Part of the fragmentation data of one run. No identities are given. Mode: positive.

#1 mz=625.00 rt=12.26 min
peaks = [(613.3412, 11), (583.8930, 5), (583.3931, 10), (569.3155, 10), (540.8562, 5), (540.3552, 8), (525.2888, 6), (522.5981, 6), (519.3447, 9), (518.8433, 26), (518.3423, 50), (497.3317, 15), (496.8311, 55), (496.3289, 100), (475.3188, 8), (474.8178, 27), (474.3163, 54), (457.3488, 5), (452.3023, 7), (443.3338, 6), (279.0936, 17), (201.0470, 16), (177.1127, 6), (133.0867, 11), (124.0864, 6), (100.0762, 8), (89.0596, 7)]

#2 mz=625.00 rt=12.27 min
peaks = [(613.3412, 12), (583.3928, 12), (569.3139, 11), (562.4061, 7), (525.2881, 8), (519.3469, 7), (518.8438, 17), (518.3416, 36), (497.3337, 17), (496.8311, 52), (496.3285, 100), (475.3198, 13), (474.8179, 41), (474.3160, 81), (457.3506, 7), (452.8035, 7), (452.3022, 17), (443.3334, 8), (279.0933, 25), (201.0468, 24), (177.1120, 7), (133.0863, 14), (124.0869, 9), (100.0758, 10), (89.0601, 8)]

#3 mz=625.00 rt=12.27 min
peaks = [(613.3417, 13), (583.3905, 11), (569.3149, 13), (562.4079, 13), (525.2894, 9), (522.5996, 8), (518.8429, 11), (518.3428, 19), (497.3318, 13), (496.8304, 40), (496.3287, 82), (487.3606, 8), (475.3180, 14), (474.8181, 51), (474.3162, 100), (452.8051, 13), (452.3025, 29), (443.3341, 10), (279.0937, 26), (201.0469, 26), (177.1134, 9), (133.0863, 16), (124.0871, 10), (100.0761, 13), (89.0601, 9)]

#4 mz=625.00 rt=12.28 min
peaks = [(613.3409, 12), (583.3919, 11), (569.3152, 11), (562.4074, 25), (525.2897, 10), (518.3421, 9), (497.3337, 9), (496.8306, 26), (496.3292, 54), (475.3193, 14), (474.8184, 47), (474.3163, 100), (457.3493, 9), (452.8039, 17), (452.3031, 39), (443.3339, 11), (279.0940, 28), (201.0471, 26), (177.1124, 9), (133.0867, 18), (124.0874, 11), (100.0756, 14), (89.0603, 9)]

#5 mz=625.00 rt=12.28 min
peaks = [(613.3410, 12), (583.3903, 12), (569.3160, 14), (563.4090, 14), (562.4064, 39), (496.8308, 17), (496.3279, 36), (487.3613, 10), (475.3195, 17), (474.8176, 50), (474.3164, 100), (457.3520, 10), (453.3063, 10), (452.8040, 30), (452.3029, 64), (443.3342, 16), (279.0935, 35), (201.0472, 34), (177.1130, 10), (133.0860, 20), (124.0871, 14), (100.0759, 19), (89.0594, 11)]

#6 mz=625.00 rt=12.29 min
peaks = [(612.4107, 18), (583.3916, 18), (563.4100, 21), (562.4080, 68), (542.4431, 17), (496.3287, 23), (475.3211, 16), (474.8178, 46), (474.3166, 100), (457.3502, 17), (452.8042, 45), (452.3032, 90), (443.3346, 23), (430.2905, 16), (358.3475, 15), (301.0759, 15), (279.0937, 59), (201.0471, 59), (177.1129, 16), (133.0866, 31), (124.0877, 22), (100.0762, 27), (89.0597, 14)]

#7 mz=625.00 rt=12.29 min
peaks = [(612.4119, 21), (583.3923, 20), (563.4089, 22), (562.4069, 67), (542.4413, 16), (522.5993, 16), (487.3589, 18), (474.8181, 29), (474.3163, 68), (457.3488, 17), (452.8044, 42), (452.3031, 100), (443.3331, 24), (430.2901, 28), (413.3207, 15), (358.3475, 16), (292.1161, 20), (279.0940, 58), (201.0466, 51), (177.1133, 18), (133.0868, 31), (124.0870, 28), (100.0758, 32), (89.0600, 16)]

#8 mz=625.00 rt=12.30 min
peaks = [(612.9139, 20), (612.4128, 37), (583.3880, 22), (563.4072, 20), (562.4076, 69), (522.5989, 22), (487.3611, 26), (474.3162, 42), (457.3504, 27), (452.8043, 41), (452.3031, 100), (443.3338, 37), (430.2902, 39), (399.3078, 20), (358.3459, 19), (306.1323, 26), (301.0758, 19), (292.1166, 34), (279.0939, 82), (201.0470, 83), (177.1123, 23), (133.0867, 45), (124.0872, 41), (100.0761, 49), (89.0604, 19)]

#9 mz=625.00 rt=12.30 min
peaks = [(612.9130, 30), (612.4118, 47), (608.4607, 24), (583.3881, 22), (562.4076, 40), (522.5972, 23), (487.3607, 24), (474.3161, 24), (457.3506, 23), (452.8035, 29), (452.3022, 70), (443.3338, 38), (430.2904, 46), (413.3263, 22), (358.3464, 21), (306.1315, 24), (301.0753, 21), (292.1150, 41), (279.0932, 100), (201.0464, 92), (177.1129, 28), (133.0869, 50), (124.0871, 40), (100.0765, 53), (89.0604, 28)]

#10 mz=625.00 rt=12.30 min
peaks = [(612.9141, 38), (612.4114, 61), (608.4614, 33), (604.4905, 27), (583.3926, 22), (562.4047, 23), (550.4069, 22), (522.5977, 21), (487.3594, 25), (457.3493, 26), (452.3014, 33), (443.3331, 36), (430.2890, 34), (413.3221, 23), (306.1317, 20), (301.0748, 20), (292.1161, 45), (279.0935, 100), (201.0470, 90), (194.1153, 23), (177.1125, 26), (133.0864, 48), (124.0867, 43), (100.0759, 48), (89.0604, 21)]

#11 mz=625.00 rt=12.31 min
peaks = [(613.4182, 21), (612.9133, 47), (612.4119, 70), (608.4596, 46), (604.4910, 23), (583.3891, 21), (550.4070, 33), (522.5972, 22), (487.3614, 28), (457.3507, 29), (452.3039, 20), (443.3337, 39), (430.2894, 34), (413.3224, 21), (399.3076, 25), (306.1324, 22), (301.0753, 24), (292.1165, 48), (279.0934, 100), (201.0464, 94), (194.1155, 34), (177.1120, 26), (133.0858, 47), (124.0871, 36), (117.0906, 21), (100.0763, 48), (89.0603, 24)]

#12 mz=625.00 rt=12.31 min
peaks = [(613.4159, 22), (612.9148, 57), (612.4117, 83), (608.4612, 58), (604.4927, 21), (583.3927, 21), (551.4059, 21), (550.4084, 37), (487.3606, 27), (485.3817, 21), (457.3515, 24), (443.3357, 40), (429.3190, 19), (413.3253, 20), (399.3096, 24), (369.2977, 19), (306.1318, 20), (301.0755, 25), (292.1158, 44), (279.0939, 100), (201.0469, 94), (194.1159, 37), (177.1125, 28), (133.0865, 51), (124.0868, 44), (100.0759, 48), (89.0602, 22)]

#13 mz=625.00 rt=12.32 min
peaks = [(615.5173, 24), (613.4155, 26), (612.9131, 64), (612.4119, 94), (609.4639, 24), (608.4603, 66), (552.4209, 20), (550.4074, 34), (487.3611, 24), (457.3499, 27), (443.3340, 36), (429.3195, 21), (399.3091, 24), (292.1158, 39), (279.0936, 98), (201.0468, 100), (194.1156, 41), (177.1118, 30), (175.0156, 25), (133.0865, 49), (124.0875, 38), (117.0911, 20), (100.0759, 48)]

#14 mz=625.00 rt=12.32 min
peaks = [(615.5178, 23), (613.4148, 31), (612.9149, 61), (612.4128, 100), (609.4635, 19), (608.4611, 60), (552.4236, 17), (550.4070, 23), (487.3597, 18), (471.2384, 16), (457.3492, 21), (443.3349, 28), (399.3091, 18), (306.1324, 17), (301.0764, 19), (292.1166, 35), (279.0938, 80), (201.0467, 77), (194.1158, 21), (177.1128, 21), (175.0152, 20), (133.0864, 39), (124.0870, 28), (100.0759, 40), (89.0597, 16)]

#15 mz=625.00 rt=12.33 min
peaks = [(615.5193, 23), (613.4164, 30), (612.9142, 64), (612.4117, 100), (609.4642, 15), (608.4609, 50), (552.4220, 18), (550.4075, 16), (487.3604, 18), (481.3291, 24), (471.2371, 15), (457.3497, 20), (443.3339, 29), (413.3266, 19), (399.3079, 16), (306.1324, 16), (301.0747, 16), (292.1157, 24), (279.0944, 76), (201.0465, 61), (177.1123, 19), (175.0169, 18), (133.0869, 37), (124.0871, 27), (117.0907, 15), (100.0768, 41), (89.0602, 17)]

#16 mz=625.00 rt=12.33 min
peaks = [(617.4630, 16), (615.5176, 13), (613.4167, 25), (612.9146, 65), (612.4126, 100), (608.4606, 37), (552.4221, 17), (487.3618, 15), (485.3808, 12), (481.3293, 43), (471.2374, 15), (457.3499, 18), (443.3348, 23), (413.3229, 15), (399.3096, 15), (369.2970, 13), (306.1317, 19), (304.2064, 12), (292.1165, 18), (279.0937, 60), (201.0466, 62), (177.1124, 17), (133.0863, 34), (124.0868, 24), (117.0915, 13), (100.0757, 33), (89.0597, 15)]

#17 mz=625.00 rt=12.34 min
peaks = [(617.4608, 32), (613.4166, 28), (612.9142, 70), (612.4127, 100), (608.4611, 33), (552.4207, 20), (487.3615, 15), (485.3817, 13), (482.3330, 16), (481.3294, 59), (471.2364, 18), (457.3479, 17), (443.3357, 21), (429.3155, 12), (413.3255, 13), (399.3056, 13), (369.2974, 13), (306.1319, 18), (301.0766, 15), (292.1164, 13), (279.0941, 59), (201.0470, 57), (177.1124, 17), (133.0869, 32), (124.0873, 22), (117.0914, 14), (100.0760, 30), (89.0599, 12)]

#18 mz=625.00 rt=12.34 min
peaks = [(618.4637, 13), (617.4597, 50), (613.4145, 27), (612.9142, 67), (612.4126, 100), (608.4617, 20), (561.3788, 11), (552.4219, 14), (550.6305, 10), (487.3590, 13), (485.3802, 10), (482.3332, 17), (481.3285, 62), (471.2372, 13), (457.3477, 11), (443.3340, 17), (399.3105, 10), (369.2986, 12), (306.1314, 16), (301.0758, 12), (279.0942, 48), (201.0468, 45), (177.1123, 13), (133.0865, 25), (124.0873, 20), (117.0910, 11), (100.0760, 23), (89.0599, 11)]

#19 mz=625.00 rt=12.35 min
peaks = [(618.4633, 23), (617.4598, 75), (613.4153, 25), (612.9145, 70), (612.4125, 100), (608.4607, 17), (573.4334, 14), (561.3815, 11), (552.4208, 12), (550.6292, 9), (487.3622, 10), (485.3812, 10), (482.3325, 19), (481.3290, 67), (471.2367, 13), (457.3484, 10), (443.3364, 16), (413.3255, 10), (399.3090, 10), (369.2983, 10), (306.1309, 14), (279.0943, 43), (201.0470, 40), (177.1123, 11), (133.0870, 23), (124.0872, 17), (100.0759, 19), (89.0598, 10)]

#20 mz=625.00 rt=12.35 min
peaks = [(619.4591, 8), (618.4629, 32), (617.4600, 99), (613.4148, 25), (612.9131, 62), (612.4123, 100), (608.4606, 12), (574.4365, 8), (573.4341, 24), (552.4216, 12), (487.3600, 10), (485.3788, 8), (482.3327, 17), (481.3286, 54), (471.2373, 11), (457.3488, 9), (443.3335, 14), (369.2975, 8), (310.3107, 9), (306.1321, 11), (279.0939, 37), (201.0466, 34), (177.1129, 11), (133.0861, 18), (124.0870, 13), (117.0909, 9), (100.0762, 19), (89.0596, 8)]

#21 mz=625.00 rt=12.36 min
peaks = [(619.4643, 9), (618.4631, 33), (617.4600, 100), (613.4156, 21), (612.9139, 51), (612.4119, 79), (608.4624, 7), (574.4365, 10), (573.4332, 31), (552.4225, 7), (550.6285, 7), (529.4076, 10), (487.3613, 6), (485.3825, 7), (482.3332, 9), (481.3288, 34), (471.2369, 8), (443.3338, 9), (369.2967, 6), (310.3101, 9), (306.1320, 7), (279.0933, 25), (201.0467, 26), (133.0865, 14), (124.0872, 11), (117.0913, 7), (100.0757, 13), (89.0597, 7)]

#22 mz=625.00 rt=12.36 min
peaks = [(619.4592, 8), (618.4632, 33), (617.4602, 100), (613.4179, 20), (612.9149, 49), (612.4124, 76), (608.4634, 6), (595.4779, 6), (575.4252, 6), (574.4373, 15), (573.4344, 48), (550.6282, 7), (529.4076, 15), (487.3623, 6), (485.3805, 8), (481.3295, 21), (471.2381, 8), (457.3481, 6), (443.3345, 8), (310.3102, 8), (306.1320, 6), (279.0942, 21), (201.0465, 20), (133.0865, 11), (124.0873, 9), (117.0916, 5), (100.0761, 11), (89.0601, 6)]

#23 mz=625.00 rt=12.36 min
peaks = [(619.4630, 9), (618.4636, 33), (617.4601, 100), (613.4139, 19), (612.9142, 53), (612.4119, 79), (595.4776, 6), (575.4310, 6), (574.4373, 22), (573.4334, 65), (550.6290, 11), (530.4116, 8), (529.4078, 27), (485.3813, 12), (481.3284, 12), (471.2379, 8), (457.3494, 6), (443.3344, 8), (441.3550, 6), (310.3107, 9), (306.1326, 6), (279.0936, 21), (201.0466, 19), (133.0869, 11), (124.0872, 8), (117.0914, 6), (100.0762, 10), (89.0599, 6)]

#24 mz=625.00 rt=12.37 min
peaks = [(619.4664, 7), (618.4636, 33), (617.4606, 100), (613.4164, 23), (612.9144, 61), (612.4124, 93), (575.4367, 6), (574.4375, 29), (573.4341, 95), (550.6288, 14), (530.4112, 14), (529.4075, 50), (487.3619, 6), (485.3814, 24), (481.3295, 7), (471.2381, 9), (443.3347, 8), (441.3544, 12), (369.2964, 6), (310.3104, 7), (306.1321, 6), (279.0938, 23), (201.0470, 24), (133.0871, 13), (124.0873, 10), (117.0915, 7), (100.0761, 11), (89.0600, 6)]

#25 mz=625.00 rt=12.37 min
peaks = [(619.4581, 7), (618.4643, 24), (617.4598, 73), (613.9163, 7), (613.4149, 24), (612.9144, 64), (612.4127, 97), (589.4105, 7), (575.4381, 8), (574.4373, 31), (573.4337, 100), (551.6329, 6), (550.6289, 17), (530.4111, 20), (529.4076, 76), (487.3623, 6), (486.3858, 9), (485.3812, 40), (471.2354, 8), (443.3362, 9), (441.3531, 18), (397.3294, 12), (369.2987, 6), (279.0937, 22), (201.0467, 23), (133.0871, 11), (124.0875, 9), (100.0760, 10)]

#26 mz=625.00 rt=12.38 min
peaks = [(618.4631, 14), (617.4601, 49), (613.9159, 7), (613.4160, 24), (612.9149, 65), (612.4130, 100), (589.4124, 7), (575.4352, 7), (574.4367, 29), (573.4341, 98), (551.6326, 6), (550.6290, 19), (530.4111, 28), (529.4078, 97), (486.3860, 17), (485.3817, 63), (471.2361, 9), (443.3351, 9), (442.3592, 8), (441.3550, 33), (399.3090, 6), (397.3288, 19), (279.0940, 22), (201.0471, 20), (133.0867, 10), (124.0871, 9), (100.0760, 12), (89.0599, 6)]

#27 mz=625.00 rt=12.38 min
peaks = [(618.4643, 8), (617.4603, 25), (613.9163, 6), (613.4155, 23), (612.9142, 63), (612.4127, 93), (575.4373, 6), (574.4374, 23), (573.4344, 76), (551.6324, 7), (550.6293, 18), (531.4095, 7), (530.4108, 30), (529.4080, 100), (486.3849, 21), (485.3817, 81), (471.2368, 8), (443.3379, 8), (442.3590, 11), (441.3554, 46), (397.3291, 25), (369.2991, 5), (292.1163, 6), (279.0938, 21), (201.0471, 21), (133.0867, 10), (124.0872, 7), (100.0762, 10)]

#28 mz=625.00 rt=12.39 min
peaks = [(617.4600, 12), (613.9168, 7), (613.4161, 25), (612.9144, 61), (612.4123, 97), (596.4521, 6), (574.4382, 16), (573.4338, 53), (551.6325, 10), (550.6284, 25), (531.4077, 7), (530.4112, 28), (529.4077, 100), (487.3692, 8), (486.3852, 26), (485.3813, 99), (471.2359, 9), (443.3362, 8), (442.3578, 16), (441.3545, 64), (398.3315, 7), (397.3293, 34), (292.1158, 7), (279.0937, 22), (201.0468, 19), (133.0862, 8), (124.0870, 7), (100.0760, 10)]

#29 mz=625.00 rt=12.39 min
peaks = [(613.9174, 6), (613.4156, 22), (612.9143, 58), (612.4121, 88), (596.4502, 8), (576.4246, 7), (574.4373, 8), (573.4338, 29), (551.6319, 18), (550.6281, 45), (530.4102, 20), (529.4074, 81), (486.3853, 27), (485.3811, 100), (471.2371, 10), (443.3367, 7), (442.3582, 17), (441.3543, 73), (398.3324, 9), (397.3287, 38), (369.2967, 6), (353.3013, 6), (292.1165, 6), (279.0940, 17), (201.0465, 17), (133.0866, 7), (124.0873, 7), (100.0763, 9)]

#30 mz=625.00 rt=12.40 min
peaks = [(613.4163, 21), (612.9144, 53), (612.4128, 81), (596.4505, 9), (576.4238, 11), (573.4342, 16), (552.6378, 8), (551.6324, 38), (550.6291, 100), (540.4637, 6), (537.3761, 7), (531.3997, 6), (530.4113, 16), (529.4077, 62), (486.3854, 25), (485.3817, 99), (471.2366, 16), (443.3377, 8), (442.3590, 22), (441.3546, 85), (398.3319, 10), (397.3293, 45), (292.1157, 9), (279.0943, 21), (201.0471, 19), (133.0865, 7), (124.0873, 7), (100.0758, 10)]

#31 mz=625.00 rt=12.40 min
peaks = [(613.4163, 9), (612.9144, 24), (612.4124, 36), (596.4496, 5), (576.4224, 10), (552.6357, 8), (551.6319, 40), (550.6285, 100), (530.4117, 5), (529.4075, 20), (487.3712, 5), (486.3845, 11), (485.3813, 43), (472.2400, 4), (471.2368, 22), (443.3380, 5), (442.3573, 10), (441.3547, 44), (437.3013, 4), (398.3320, 5), (397.3287, 21), (369.2977, 5), (301.0758, 5), (292.1168, 5), (279.0939, 12), (201.0466, 11), (124.0866, 4), (100.0760, 6)]

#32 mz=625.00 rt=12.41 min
peaks = [(613.4163, 5), (612.9143, 12), (612.4125, 18), (596.4512, 3), (576.4236, 7), (557.3248, 4), (552.6350, 8), (551.6320, 39), (550.6284, 100), (529.4071, 6), (486.3848, 4), (485.3811, 19), (472.2401, 7), (471.2366, 33), (443.3389, 3), (442.3572, 6), (441.3533, 22), (437.3017, 5), (397.3286, 10), (397.2047, 3), (369.2979, 4), (279.0940, 7), (201.0470, 7), (100.0757, 3)]

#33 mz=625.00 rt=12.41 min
peaks = [(612.9148, 8), (612.4127, 11), (576.4241, 5), (557.3250, 4), (552.6355, 8), (551.6325, 40), (550.8666, 3), (550.6290, 100), (485.3821, 7), (472.2404, 9), (471.2370, 41), (441.3536, 10), (437.3028, 6), (397.3298, 4), (397.2051, 4), (369.2987, 4), (315.2324, 4), (279.0938, 7), (201.0473, 6), (100.0762, 3)]

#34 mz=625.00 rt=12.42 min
peaks = [(612.9138, 6), (612.4117, 9), (576.4224, 3), (557.3241, 3), (552.6349, 8), (551.6321, 39), (550.8663, 3), (550.6286, 100), (472.2403, 9), (471.2366, 43), (441.3517, 5), (437.3022, 7), (397.2082, 4), (369.2979, 4), (315.2319, 5), (279.0939, 6), (201.0471, 6)]

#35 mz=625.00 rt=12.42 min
peaks = [(612.9149, 6), (612.4124, 9), (552.6353, 8), (551.6321, 40), (550.8662, 3), (550.6288, 100), (473.2375, 3), (472.2403, 9), (471.2368, 46), (437.3019, 6), (397.2037, 4), (369.2980, 4), (315.2319, 5), (279.0944, 7), (201.0472, 6)]

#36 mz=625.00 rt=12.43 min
peaks = [(612.9140, 6), (612.4123, 10), (552.6346, 7), (551.6320, 40), (550.8663, 3), (550.6289, 100), (487.2106, 3), (473.2374, 3), (472.2405, 10), (471.2367, 48), (467.3343, 4), (437.3015, 6), (397.2036, 4), (369.2980, 4), (315.2325, 4), (279.0942, 7), (256.2640, 6), (250.1781, 3), (201.0469, 7)]

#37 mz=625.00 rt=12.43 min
peaks = [(613.4169, 3), (612.9150, 8), (612.4127, 12), (552.6356, 7), (551.6324, 40), (550.6290, 100), (491.3712, 3), (472.2405, 9), (471.2369, 47), (467.3359, 3), (437.3010, 5), (397.2043, 4), (369.2984, 4), (279.0943, 7), (256.2639, 15), (250.1789, 3), (201.0473, 7)]

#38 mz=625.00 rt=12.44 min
peaks = [(613.4159, 4), (612.9141, 11), (612.4130, 17), (552.6354, 7), (551.6324, 39), (550.6290, 100), (472.2408, 7), (471.2365, 31), (369.2996, 4), (279.0940, 8), (257.2674, 6), (256.2640, 35), (201.0469, 8), (124.0876, 3), (100.0763, 4)]

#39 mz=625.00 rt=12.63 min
peaks = [(622.4778, 5), (567.3886, 8), (550.6293, 9), (487.3604, 6), (457.3518, 5), (443.3344, 7), (399.3082, 4), (373.0998, 4), (372.1025, 6), (371.1019, 19), (357.0686, 7), (356.0708, 11), (355.0703, 37), (341.0188, 9), (339.3456, 18), (338.3421, 79), (281.0516, 11), (279.0941, 22), (266.9997, 14), (257.2676, 16), (256.2639, 100), (223.0639, 9), (207.0327, 11), (201.0468, 20), (175.1329, 4), (124.0872, 8), (117.0914, 5), (100.0764, 11)]

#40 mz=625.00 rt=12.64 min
peaks = [(622.4774, 17), (567.3862, 15), (550.6286, 17), (487.3622, 12), (457.3518, 10), (445.1214, 10), (443.3338, 18), (429.0882, 11), (373.0999, 12), (372.1022, 18), (371.1013, 56), (357.0681, 19), (356.0710, 34), (355.0701, 98), (341.0183, 26), (339.3461, 17), (338.3421, 75), (281.0517, 32), (279.0941, 45), (267.0004, 40), (257.2673, 15), (256.2641, 100), (223.0644, 25), (207.0329, 29), (201.0469, 46), (124.0872, 15), (117.0914, 10), (100.0760, 22)]

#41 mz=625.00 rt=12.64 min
peaks = [(623.4804, 8), (622.4769, 22), (567.3889, 14), (550.6306, 15), (487.3628, 9), (457.3506, 7), (445.1202, 9), (443.3346, 13), (429.0901, 11), (373.1001, 11), (372.1023, 18), (371.1016, 54), (357.0683, 20), (356.0709, 32), (355.0704, 100), (341.0186, 26), (338.3415, 25), (281.0520, 30), (279.0936, 39), (268.0004, 9), (266.9998, 39), (256.2635, 32), (223.0646, 25), (207.0330, 30), (201.0469, 35), (124.0879, 14), (117.0913, 9), (100.0760, 20)]

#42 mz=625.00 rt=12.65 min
peaks = [(623.4800, 13), (622.4769, 35), (567.3878, 15), (550.6291, 16), (487.3614, 9), (457.3499, 9), (445.1201, 11), (443.3345, 13), (429.0890, 12), (373.1000, 12), (372.1021, 18), (371.1018, 60), (357.0683, 20), (356.0713, 32), (355.0704, 100), (341.0186, 26), (338.3420, 10), (281.0516, 32), (279.0936, 39), (267.9998, 8), (266.9997, 40), (256.2638, 13), (223.0641, 25), (207.0327, 29), (201.0470, 38), (175.1339, 8), (124.0868, 12), (100.0761, 19)]

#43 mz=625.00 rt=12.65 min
peaks = [(623.4805, 18), (622.4771, 48), (604.4568, 9), (567.3866, 15), (550.6288, 13), (487.3611, 8), (445.1186, 8), (443.3340, 12), (429.0889, 10), (373.1010, 12), (372.1024, 16), (371.1018, 54), (357.0685, 18), (356.0709, 33), (355.0704, 100), (341.0179, 27), (281.0514, 29), (279.0938, 36), (268.0005, 8), (266.9998, 41), (223.0650, 25), (207.0332, 28), (201.0469, 38), (191.0022, 8), (175.1331, 9), (124.0872, 11), (117.0920, 10), (100.0760, 20)]

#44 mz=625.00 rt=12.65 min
peaks = [(623.4797, 26), (622.4767, 70), (604.4567, 16), (567.3871, 16), (550.6286, 16), (540.4619, 10), (487.3606, 10), (457.3510, 10), (443.3345, 16), (429.0891, 11), (373.1004, 12), (372.1026, 19), (371.1017, 55), (357.0687, 19), (356.0703, 31), (355.0700, 100), (341.0187, 26), (338.3418, 17), (281.0520, 29), (279.0943, 49), (266.9996, 39), (223.0645, 24), (207.0327, 27), (201.0469, 47), (175.1330, 9), (124.0872, 14), (117.0914, 12), (100.0763, 25)]

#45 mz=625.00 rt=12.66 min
peaks = [(623.4807, 34), (622.4764, 100), (604.4561, 24), (567.3875, 18), (550.6302, 17), (443.3354, 19), (371.1020, 45), (357.0688, 16), (356.0715, 25), (355.0703, 80), (341.0176, 20), (338.3426, 51), (321.3158, 25), (303.3056, 24), (281.0518, 23), (279.0943, 45), (266.9999, 31), (223.0647, 19), (207.0328, 21), (201.0470, 48), (149.1331, 14), (135.1168, 20), (124.0874, 16), (121.1014, 16), (109.1013, 14), (100.0759, 31), (97.1016, 18), (95.0858, 18)]

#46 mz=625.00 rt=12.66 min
peaks = [(623.4800, 29), (622.4762, 88), (604.4557, 16), (443.3339, 14), (371.1009, 19), (355.0699, 37), (339.3453, 25), (338.3418, 100), (321.3155, 45), (303.3051, 46), (279.0941, 33), (201.0469, 32), (163.1484, 17), (149.1324, 26), (135.1169, 39), (123.1172, 16), (121.1014, 33), (111.1174, 22), (111.0813, 14), (109.1014, 27), (107.0858, 21), (100.0764, 27), (97.1014, 35), (95.0860, 34), (93.0702, 18), (83.0858, 26), (81.0705, 21), (69.0702, 16)]

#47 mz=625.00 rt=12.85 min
peaks = [(621.4137, 26), (620.9117, 67), (620.4097, 100), (598.8990, 8), (598.3970, 12), (443.3354, 8), (313.3306, 10), (312.3267, 55), (279.0938, 20), (210.1159, 8), (201.0466, 19), (188.1030, 8), (177.1131, 12), (166.0900, 7), (144.0772, 9), (133.0864, 22), (117.0915, 7), (100.0758, 12), (89.0603, 11)]

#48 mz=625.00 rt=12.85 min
peaks = [(621.9134, 7), (621.4131, 25), (620.9120, 66), (620.4097, 100), (599.4012, 4), (598.8986, 9), (598.3967, 15), (443.3345, 4), (313.3302, 4), (312.3260, 22), (279.0941, 12), (201.0467, 12), (188.1036, 5), (177.1124, 7), (166.0895, 4), (144.0770, 6), (133.0863, 14), (100.0762, 7), (89.0603, 7)]

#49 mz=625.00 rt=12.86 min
peaks = [(621.9149, 6), (621.4143, 25), (620.9122, 64), (620.4106, 100), (599.4009, 5), (598.8989, 12), (598.3972, 19), (312.3267, 8), (279.0942, 10), (201.0469, 9), (188.1033, 3), (177.1121, 5), (166.0896, 3), (144.0773, 3), (133.0860, 9), (100.0759, 5), (89.0602, 5)]

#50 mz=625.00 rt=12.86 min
peaks = [(621.9157, 7), (621.4144, 26), (620.9123, 68), (620.6622, 3), (620.4102, 100), (599.4013, 7), (598.8989, 18), (598.3980, 27), (279.0939, 6), (201.0467, 6), (177.1133, 4), (133.0863, 7), (100.0759, 4), (89.0598, 4)]

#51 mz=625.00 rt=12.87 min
peaks = [(621.9161, 7), (621.4143, 26), (620.9123, 70), (620.6624, 4), (620.4103, 100), (599.4011, 10), (598.8992, 25), (598.3975, 38), (576.8860, 3), (576.3851, 5), (279.0939, 5), (201.0468, 5), (177.1129, 4), (133.0866, 6), (89.0604, 3)]

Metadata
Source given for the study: cover crops
Sample: material: root exudate; setting: hydroponic; method: UPLC T3 column, positive mode, Q-TOF DIA
Title: CoverCrop RootExudates LCMS/MS DIA
